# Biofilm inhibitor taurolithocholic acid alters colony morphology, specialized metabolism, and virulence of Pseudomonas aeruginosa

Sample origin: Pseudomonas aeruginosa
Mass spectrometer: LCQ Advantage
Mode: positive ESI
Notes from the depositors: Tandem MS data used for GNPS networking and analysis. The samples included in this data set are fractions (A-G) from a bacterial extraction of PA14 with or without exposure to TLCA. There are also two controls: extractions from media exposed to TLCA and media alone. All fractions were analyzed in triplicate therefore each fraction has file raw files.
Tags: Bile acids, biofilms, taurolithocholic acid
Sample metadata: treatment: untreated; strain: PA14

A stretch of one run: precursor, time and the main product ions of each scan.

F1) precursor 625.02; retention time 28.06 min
207.66  35.5
224.58  30.2
239.58  27.7
294.80  95.8
295.80  59.0
312.43  100.0
368.68  44.2
369.87  25.3
430.01  87.5
625.21  52.8

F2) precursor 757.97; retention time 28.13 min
280.73  15.4
298.44  100.0
312.61  19.4
344.60  9.8
354.69  10.5
358.15  30.4
414.88  11.9
428.73  55.2
445.63  9.7
502.78  32.4

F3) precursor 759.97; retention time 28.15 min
266.79  20.0
280.94  31.7
298.59  100.0
299.61  72.1
312.58  21.4
358.42  27.0
428.87  21.3
429.72  21.2
502.76  32.7
503.76  51.4

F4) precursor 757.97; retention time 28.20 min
266.90  15.1
280.95  30.9
282.28  10.0
298.52  100.0
312.62  10.3
355.88  8.7
358.27  17.9
414.90  13.6
428.92  16.0
502.80  50.1

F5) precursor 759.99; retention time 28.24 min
280.95  27.2
298.51  100.0
299.59  65.8
300.64  22.9
312.67  33.1
358.41  25.3
428.79  21.8
429.80  22.8
502.85  36.5
503.77  57.7

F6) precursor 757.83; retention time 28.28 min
280.85  17.6
282.44  15.3
297.94  23.3
298.63  100.0
312.48  17.2
357.49  22.9
358.49  54.7
372.60  16.8
428.84  66.0
502.78  60.8

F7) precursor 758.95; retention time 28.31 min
280.93  31.3
282.64  10.4
298.56  100.0
299.59  14.1
312.51  11.0
358.46  35.2
414.80  10.4
428.81  33.3
502.80  58.2
503.83  11.8

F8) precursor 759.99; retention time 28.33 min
266.84  17.6
281.03  16.8
282.15  18.0
298.61  100.0
299.62  57.5
358.59  23.5
428.83  26.6
429.81  28.5
502.69  29.3
503.74  54.3

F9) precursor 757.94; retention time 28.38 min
266.78  13.7
280.96  20.2
298.49  100.0
312.66  10.4
344.55  12.2
357.85  17.6
358.55  26.8
414.84  15.3
428.74  28.6
502.79  31.7

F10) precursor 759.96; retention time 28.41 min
280.92  17.1
282.71  19.2
298.58  100.0
299.59  42.8
300.41  15.3
358.49  17.3
428.73  18.7
429.73  21.5
502.80  26.1
503.79  40.9

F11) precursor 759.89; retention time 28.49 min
280.95  27.5
297.85  16.7
298.59  100.0
299.59  46.0
358.56  30.9
359.57  16.7
428.86  32.6
429.78  43.8
502.86  34.5
503.87  43.9

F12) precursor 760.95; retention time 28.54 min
282.99  25.5
298.59  100.0
299.63  43.6
300.58  52.0
358.58  24.3
360.60  23.8
428.94  19.5
430.81  27.5
502.85  20.7
504.75  63.9
